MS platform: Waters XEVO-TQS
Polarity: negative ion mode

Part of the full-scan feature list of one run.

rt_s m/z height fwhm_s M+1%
37 265.041 6.8e7 16 -
37 293.209 2.1e7 16 -
37 292.761 2.1e7 16 -
37 292.889 2.0e7 16 -
37 292.825 1.9e7 21 -
37 339.173 1.6e7 13 -
37 339.045 1.5e7 11 -
37 338.853 1.3e7 16 -
40 325.025 1.3e7 11 -
42 283.286 1.3e8 11 -
42 283.222 1.3e8 11 -
42 283.030 1.3e8 11 -
42 254.862 1.3e8 11 -
42 254.926 1.3e8 11 -
42 254.990 1.3e8 11 -
42 255.054 1.3e8 11 -
42 255.246 1.3e8 11 -
42 255.310 1.3e8 11 -
42 255.374 1.3e8 11 -
42 255.182 1.3e8 11 -
42 255.118 1.3e8 11 -
42 254.798 1.3e8 11 -
42 283.094 1.3e8 11 -
42 283.158 1.3e8 11 -
42 282.902 1.3e8 11 -
42 255.438 1.3e8 11 -
42 283.350 1.3e8 11 -
42 282.966 1.3e8 11 -
42 282.838 1.3e8 11 -
42 282.774 1.3e8 11 -
42 283.414 1.3e8 11 -
42 254.734 1.3e8 11 -
42 275.028 1.2e8 13 -
42 283.478 1.1e8 11 -
42 255.502 1.1e8 11 -
42 254.670 1.0e8 11 -
42 282.710 1.0e8 11 -
42 283.542 8.5e7 11 -
42 255.566 7.9e7 11 -
42 282.646 7.7e7 11 -
